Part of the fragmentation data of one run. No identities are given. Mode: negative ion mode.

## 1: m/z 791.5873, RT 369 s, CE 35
{"mass": [364.355, 397.242, 433.378, 516.451, 534.462, 564.473, 745.400, 745.582],
 "height": [4, 5, 4, 26, 28, 6, 6, 100]}

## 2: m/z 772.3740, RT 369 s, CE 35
{"mass": [89.123, 92.077, 94.949, 100.933, 103.031, 114.879, 115.037, 115.920, 123.040, 158.975, 176.860, 201.246, 213.208, 232.832, 347.931, 395.845, 462.285, 594.381, 597.543, 726.478],
 "height": [10, 10, 9, 63, 11, 13, 11, 21, 13, 81, 15, 16, 16, 16, 19, 19, 77, 100, 21, 90]}

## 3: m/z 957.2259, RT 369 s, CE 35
{"mass": [98.968, 100.861, 108.109, 145.156, 182.803, 207.809, 342.017, 365.187, 554.513],
 "height": [46, 49, 49, 74, 83, 87, 91, 100, 96]}

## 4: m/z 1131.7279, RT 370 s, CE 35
{"mass": [147.111, 163.078, 224.821, 312.346, 606.307, 673.534, 683.846, 984.914, 1031.997, 1042.706, 1086.725, 1103.602],
 "height": [16, 14, 18, 20, 23, 19, 18, 28, 21, 36, 100, 22]}

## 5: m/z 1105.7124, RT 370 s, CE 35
{"mass": [192.912, 203.081, 219.793, 253.941, 310.844, 321.317, 384.699, 418.208, 459.509, 550.265, 596.054, 691.344, 907.106, 936.210, 943.956, 1015.679, 1059.706],
 "height": [4, 4, 4, 5, 5, 4, 4, 8, 5, 12, 4, 7, 5, 6, 4, 44, 100]}

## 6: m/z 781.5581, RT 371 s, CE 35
{"mass": [97.022, 99.111, 176.212, 339.683, 373.087, 406.822, 485.895, 516.452, 534.462, 692.635, 745.583, 781.555],
 "height": [12, 11, 16, 20, 19, 20, 19, 42, 28, 22, 100, 47]}

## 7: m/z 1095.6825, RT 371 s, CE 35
{"mass": [418.208, 550.265, 691.344, 735.369, 997.670, 1015.680, 1041.695, 1059.706, 1095.685],
 "height": [13, 7, 5, 5, 4, 43, 4, 100, 5]}

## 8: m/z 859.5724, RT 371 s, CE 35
{"mass": [106.923, 112.985, 114.075, 122.125, 124.978, 129.014, 269.011, 317.963, 427.400, 433.186, 664.073, 795.555],
 "height": [52, 92, 59, 56, 65, 69, 86, 83, 81, 94, 85, 100]}

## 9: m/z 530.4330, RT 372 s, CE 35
{"mass": [84.009, 157.128, 361.317, 479.449],
 "height": [100, 37, 41, 38]}

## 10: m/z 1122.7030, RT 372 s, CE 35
{"mass": [119.902, 161.866, 266.861, 327.934, 383.772, 418.205, 759.090, 1015.678, 1018.846, 1042.699, 1059.707, 1086.727],
 "height": [8, 12, 12, 12, 15, 15, 14, 28, 13, 40, 55, 100]}

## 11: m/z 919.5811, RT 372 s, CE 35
{"mass": [100.933, 100.936, 114.076, 115.920, 134.159, 158.974, 285.715, 353.748, 469.190, 481.782, 726.369, 741.600, 757.866, 793.748, 873.700],
 "height": [100, 13, 16, 70, 15, 91, 23, 31, 23, 26, 28, 29, 29, 29, 36]}

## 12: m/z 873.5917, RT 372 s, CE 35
{"mass": [98.970, 112.985, 116.155, 123.068, 180.152, 185.079, 193.913, 242.200, 306.993, 759.600, 801.717, 855.595],
 "height": [15, 100, 24, 23, 26, 26, 30, 27, 33, 42, 37, 46]}

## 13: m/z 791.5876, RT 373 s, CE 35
{"mass": [127.164, 135.958, 163.208, 168.798, 179.225, 248.820, 288.814, 453.512, 516.452, 530.757, 534.462, 745.582],
 "height": [5, 8, 7, 6, 7, 7, 7, 8, 27, 8, 24, 100]}

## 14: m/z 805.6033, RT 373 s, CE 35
{"mass": [116.071, 516.450, 517.454, 534.461, 535.465, 565.475, 628.520, 760.601],
 "height": [4, 8, 20, 9, 18, 11, 11, 100]}

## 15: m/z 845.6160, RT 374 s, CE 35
{"mass": [97.064, 100.933, 115.904, 158.975, 283.293, 307.039, 318.806, 327.949, 328.328, 480.049, 512.661, 659.557, 674.992, 760.600],
 "height": [8, 20, 10, 17, 15, 13, 13, 19, 16, 17, 14, 15, 15, 100]}

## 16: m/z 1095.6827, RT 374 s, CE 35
{"mass": [418.207, 431.173, 451.290, 466.791, 536.250, 688.315, 691.344, 712.918, 735.370, 997.670, 1015.679, 1022.051, 1059.706, 1095.693],
 "height": [9, 4, 5, 5, 5, 5, 7, 5, 7, 6, 34, 5, 100, 5]}

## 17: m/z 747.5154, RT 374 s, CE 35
{"mass": [93.093, 148.031, 151.146, 153.991, 168.042, 255.232, 281.247, 329.063, 340.258, 362.092, 494.040, 562.355, 687.546, 747.514],
 "height": [14, 23, 24, 22, 28, 51, 51, 30, 31, 28, 29, 33, 61, 100]}

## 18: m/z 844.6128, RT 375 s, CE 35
{"mass": [115.920, 130.087, 158.974, 168.113, 170.181, 186.123, 254.098, 260.178, 288.084, 382.891, 439.072, 467.166, 495.335, 516.451, 534.462, 564.470, 631.094, 759.597, 824.350],
 "height": [7, 5, 10, 8, 5, 7, 5, 6, 6, 5, 7, 5, 6, 29, 31, 10, 6, 100, 6]}

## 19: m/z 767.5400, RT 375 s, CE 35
{"mass": [95.954, 149.188, 183.222, 183.799, 200.160, 201.989, 240.871, 290.131, 490.435, 508.446, 541.429, 559.582, 618.678, 733.584],
 "height": [11, 15, 16, 19, 19, 19, 18, 19, 35, 28, 21, 20, 22, 100]}

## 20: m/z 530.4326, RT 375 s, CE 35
{"mass": [84.009, 89.912, 92.076, 258.188, 470.045, 478.702],
 "height": [100, 27, 25, 30, 34, 31]}

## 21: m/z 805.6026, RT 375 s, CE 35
{"mass": [168.113, 517.453, 518.458, 534.463, 535.465, 536.468, 566.476, 629.519, 761.422, 761.604],
 "height": [4, 11, 14, 5, 11, 15, 5, 8, 6, 100]}

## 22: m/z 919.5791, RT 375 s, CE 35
{"mass": [100.933, 115.920, 158.975, 741.603],
 "height": [61, 54, 100, 6]}

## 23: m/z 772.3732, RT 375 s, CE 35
{"mass": [100.933, 115.920, 139.974, 144.897, 149.858, 150.924, 158.974, 205.071, 267.222, 276.754, 341.276, 375.236, 385.990, 462.284, 509.028, 546.486, 564.498, 594.381, 726.475, 726.549, 727.998, 750.767],
 "height": [12, 10, 5, 5, 5, 5, 27, 6, 7, 8, 6, 7, 7, 31, 7, 17, 16, 51, 22, 100, 8, 8]}

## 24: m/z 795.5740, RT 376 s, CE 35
{"mass": [116.071, 168.113, 186.123, 364.356, 411.258, 433.378, 516.451, 534.461, 564.472, 759.597, 795.573],
 "height": [4, 6, 6, 5, 8, 4, 37, 36, 11, 100, 72]}

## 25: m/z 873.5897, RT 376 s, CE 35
{"mass": [112.985, 139.006, 165.148, 171.113, 268.819, 271.063, 307.841, 376.928, 382.147, 447.466, 508.480, 516.453, 518.286, 534.460, 673.302, 759.594, 873.584],
 "height": [100, 5, 4, 5, 4, 5, 5, 5, 4, 6, 5, 5, 5, 6, 5, 14, 5]}

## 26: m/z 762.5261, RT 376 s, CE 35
{"mass": [103.102, 185.817, 415.214, 427.075, 508.617, 521.928, 582.616, 622.917, 675.965, 716.564, 726.549, 762.527],
 "height": [11, 17, 24, 24, 21, 24, 25, 24, 27, 32, 100, 55]}

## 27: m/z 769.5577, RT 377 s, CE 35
{"mass": [175.214, 200.045, 258.845, 258.988, 323.130, 344.269, 508.446, 523.489, 583.465, 733.583, 735.587],
 "height": [25, 32, 31, 30, 31, 31, 91, 33, 44, 100, 56]}

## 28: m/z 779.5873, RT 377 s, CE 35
{"mass": [168.113, 186.123, 411.259, 490.435, 508.446, 538.456, 733.582],
 "height": [6, 6, 5, 38, 38, 16, 100]}

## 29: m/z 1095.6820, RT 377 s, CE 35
{"mass": [109.054, 148.047, 177.177, 178.884, 224.237, 630.514, 1015.681, 1059.706],
 "height": [7, 9, 10, 10, 10, 13, 31, 100]}

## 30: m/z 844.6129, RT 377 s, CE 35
{"mass": [158.974, 168.113, 364.356, 411.261, 433.378, 516.451, 534.461, 564.471, 759.597],
 "height": [5, 4, 4, 6, 5, 33, 27, 12, 100]}

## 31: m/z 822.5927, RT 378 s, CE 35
{"mass": [95.102, 156.977, 293.093, 365.014, 569.213, 648.574, 760.602],
 "height": [21, 32, 43, 43, 45, 43, 100]}

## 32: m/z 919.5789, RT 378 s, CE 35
{"mass": [100.933, 115.920, 158.975],
 "height": [61, 51, 100]}

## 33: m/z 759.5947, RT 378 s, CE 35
{"mass": [88.067, 97.053, 97.097, 99.057, 120.010, 121.850, 123.854, 129.171, 132.835, 133.029, 134.846, 211.884, 272.219, 273.828, 423.243, 441.258, 534.461, 572.181, 691.541, 759.598],
 "height": [15, 17, 16, 19, 26, 23, 20, 28, 26, 22, 21, 31, 34, 32, 34, 37, 42, 39, 61, 100]}

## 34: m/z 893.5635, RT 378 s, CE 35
{"mass": [99.137, 100.933, 115.920, 118.950, 154.863, 158.060, 158.975, 162.824, 167.129, 300.686, 783.313],
 "height": [11, 76, 56, 13, 18, 14, 100, 15, 19, 18, 21]}

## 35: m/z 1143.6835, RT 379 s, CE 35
{"mass": [116.976, 256.844, 417.125, 466.206, 550.265, 598.757, 615.979, 803.909, 1063.680, 1107.706],
 "height": [5, 4, 5, 12, 12, 6, 5, 5, 25, 100]}

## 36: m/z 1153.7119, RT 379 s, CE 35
{"mass": [185.184, 203.081, 550.670, 578.140, 701.763, 854.693, 1063.682, 1107.707],
 "height": [6, 8, 7, 7, 8, 8, 26, 100]}

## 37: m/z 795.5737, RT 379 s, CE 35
{"mass": [130.086, 168.113, 186.123, 364.356, 411.259, 433.377, 516.451, 534.461, 564.472, 759.597, 795.574],
 "height": [5, 6, 6, 6, 7, 5, 42, 40, 11, 100, 68]}

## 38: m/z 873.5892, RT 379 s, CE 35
{"mass": [96.992, 101.909, 112.985, 131.876, 132.086, 136.817, 157.825, 258.723, 296.906, 378.441, 516.449, 523.187, 560.228, 579.200, 759.595, 804.857],
 "height": [6, 5, 100, 6, 5, 5, 7, 7, 7, 8, 9, 8, 7, 7, 19, 8]}

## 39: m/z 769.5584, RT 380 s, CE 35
{"mass": [168.114, 342.188, 390.399, 407.361, 411.260, 490.436, 508.446, 538.455, 691.668, 733.582, 769.558],
 "height": [7, 4, 4, 4, 5, 35, 34, 8, 5, 100, 62]}

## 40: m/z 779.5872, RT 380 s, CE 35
{"mass": [168.113, 186.123, 338.341, 407.361, 411.260, 490.435, 508.446, 538.456, 733.582],
 "height": [4, 5, 5, 4, 6, 33, 37, 11, 100]}

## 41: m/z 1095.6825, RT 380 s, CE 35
{"mass": [150.840, 192.883, 201.023, 212.026, 286.079, 301.742, 405.089, 571.267, 706.881, 781.409, 787.818, 898.300, 971.724, 1059.693],
 "height": [61, 72, 76, 75, 76, 78, 83, 91, 78, 95, 75, 92, 85, 100]}

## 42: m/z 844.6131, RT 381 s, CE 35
{"mass": [100.933, 134.913, 157.921, 218.785, 229.234, 248.024, 317.157, 329.707, 331.735, 400.169, 476.544, 534.460, 535.466, 565.478, 760.600],
 "height": [9, 7, 8, 9, 10, 9, 12, 10, 10, 12, 13, 16, 18, 16, 100]}

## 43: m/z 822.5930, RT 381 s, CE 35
{"mass": [96.099, 138.829, 166.862, 177.972, 178.162, 221.989, 223.281, 520.538, 759.598, 786.614, 822.592],
 "height": [12, 17, 18, 17, 17, 21, 18, 25, 44, 28, 100]}

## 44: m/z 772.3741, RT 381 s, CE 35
{"mass": [100.933, 158.974, 225.221, 462.284, 546.486, 564.496, 594.380, 726.480, 726.549],
 "height": [6, 8, 4, 10, 16, 9, 13, 7, 100]}

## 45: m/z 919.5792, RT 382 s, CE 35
{"mass": [100.933, 115.920, 158.974, 305.899, 519.825, 534.689, 730.395, 741.601],
 "height": [79, 52, 100, 4, 4, 4, 4, 5]}

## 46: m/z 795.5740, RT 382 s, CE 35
{"mass": [130.086, 168.113, 186.123, 364.356, 411.258, 433.376, 516.451, 534.461, 564.471, 759.597, 795.573],
 "height": [7, 8, 5, 6, 6, 5, 41, 38, 11, 100, 76]}

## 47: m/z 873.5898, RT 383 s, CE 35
{"mass": [109.031, 112.985, 118.116, 160.962, 205.128, 215.934, 230.067, 253.946, 263.176, 417.189, 521.738, 759.597, 807.272],
 "height": [13, 100, 10, 12, 15, 15, 14, 15, 15, 16, 18, 21, 20]}

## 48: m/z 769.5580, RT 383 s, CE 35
{"mass": [112.039, 168.113, 168.992, 186.125, 204.129, 250.163, 490.436, 508.447, 538.457, 691.169, 705.495, 733.582, 769.559],
 "height": [5, 12, 6, 8, 7, 9, 45, 45, 9, 8, 9, 100, 78]}

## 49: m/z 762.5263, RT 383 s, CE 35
{"mass": [96.891, 148.181, 162.064, 162.167, 254.922, 352.350, 448.846, 632.223, 690.305, 726.549, 752.941, 762.529],
 "height": [7, 10, 12, 9, 12, 12, 12, 15, 13, 66, 16, 100]}

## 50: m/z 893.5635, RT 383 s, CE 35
{"mass": [100.933, 110.912, 115.920, 158.974, 221.045, 237.959, 275.345, 377.127, 382.719, 521.698, 665.601],
 "height": [71, 20, 40, 100, 26, 25, 27, 29, 28, 30, 28]}

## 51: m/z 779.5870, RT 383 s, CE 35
{"mass": [130.086, 186.123, 209.979, 298.249, 411.261, 490.436, 508.446, 538.457, 733.582],
 "height": [7, 8, 4, 4, 5, 39, 36, 13, 100]}

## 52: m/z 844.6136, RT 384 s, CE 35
{"mass": [97.038, 100.933, 102.895, 113.052, 118.069, 141.897, 153.074, 160.808, 164.842, 232.867, 305.015, 760.603],
 "height": [16, 27, 19, 21, 22, 28, 24, 32, 27, 30, 33, 100]}

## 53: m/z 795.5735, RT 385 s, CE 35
{"mass": [130.087, 168.113, 186.124, 298.248, 364.357, 411.260, 433.379, 516.451, 534.462, 564.473, 759.597, 795.575],
 "height": [8, 8, 8, 5, 6, 7, 6, 46, 42, 11, 100, 63]}

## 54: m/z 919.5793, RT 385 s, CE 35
{"mass": [100.933, 100.936, 115.920, 144.123, 144.129, 158.974, 182.216, 250.062, 383.814, 431.767, 697.485, 741.604],
 "height": [71, 10, 40, 14, 13, 100, 13, 16, 16, 17, 21, 22]}

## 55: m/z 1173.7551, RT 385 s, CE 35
{"mass": [231.074, 257.153, 275.697, 277.179, 387.215, 459.235, 605.382, 607.398, 677.406, 702.568, 784.171, 895.569, 915.596, 927.896, 955.590, 1117.696, 1173.755],
 "height": [1, 18, 1, 4, 4, 2, 4, 1, 2, 1, 1, 2, 1, 1, 4, 2, 100]}

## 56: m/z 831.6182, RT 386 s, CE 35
{"mass": [112.985, 153.113, 168.113, 174.209, 179.865, 186.124, 191.994, 339.156, 355.826, 358.690, 411.887, 487.830, 522.451, 533.540, 542.467, 560.477, 590.488, 734.071, 785.613],
 "height": [5, 5, 7, 4, 4, 5, 4, 6, 6, 6, 5, 7, 6, 6, 32, 27, 12, 6, 100]}

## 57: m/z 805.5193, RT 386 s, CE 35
{"mass": [411.258, 516.450, 534.461, 564.471, 627.517, 645.554, 759.598],
 "height": [4, 29, 23, 16, 24, 9, 100]}

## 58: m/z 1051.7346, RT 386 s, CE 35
{"mass": [162.905, 174.852, 182.220, 264.264, 297.685, 312.262, 335.376, 345.212, 348.138, 469.750, 474.040, 495.245, 917.677, 958.953, 961.702, 1005.726],
 "height": [18, 20, 19, 24, 21, 22, 20, 21, 25, 24, 26, 46, 99, 24, 100, 33]}

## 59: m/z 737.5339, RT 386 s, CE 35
{"mass": [101.024, 133.979, 168.042, 170.039, 183.950, 256.728, 606.343, 687.542, 729.994],
 "height": [5, 4, 22, 6, 5, 6, 6, 100, 7]}

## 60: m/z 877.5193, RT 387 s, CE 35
{"mass": [96.039, 97.010, 98.912, 98.966, 107.992, 113.077, 122.023, 146.960, 174.955, 198.999, 285.929, 287.153, 527.574, 699.556, 741.606],
 "height": [11, 12, 14, 13, 14, 19, 14, 69, 100, 22, 22, 25, 28, 56, 45]}

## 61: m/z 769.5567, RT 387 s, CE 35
{"mass": [85.055, 89.877, 120.844, 131.073, 228.114, 705.495, 733.585],
 "height": [30, 28, 39, 48, 56, 100, 93]}

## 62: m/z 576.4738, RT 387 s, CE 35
{"mass": [74.094, 79.871, 117.895, 118.003, 130.856, 145.814, 146.959, 149.170, 174.956, 234.288, 304.912, 465.025, 558.423, 576.474],
 "height": [33, 33, 35, 29, 33, 31, 35, 42, 50, 33, 43, 39, 56, 100]}

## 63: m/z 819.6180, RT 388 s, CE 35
{"mass": [130.086, 168.113, 516.451, 517.454, 518.457, 535.465, 536.469, 566.478, 773.617, 775.619, 785.613],
 "height": [4, 5, 5, 12, 15, 10, 11, 7, 4, 100, 13]}

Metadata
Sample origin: Homo sapiens
Acquired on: Obitrap ID-X Tribrid
Sample: decomposition stage: Skeletonised; method: HILIC, negative ESI, metabolomics; clinical group: deceased body donor; time: 219 days post-mortem; material: tibial bone
Project: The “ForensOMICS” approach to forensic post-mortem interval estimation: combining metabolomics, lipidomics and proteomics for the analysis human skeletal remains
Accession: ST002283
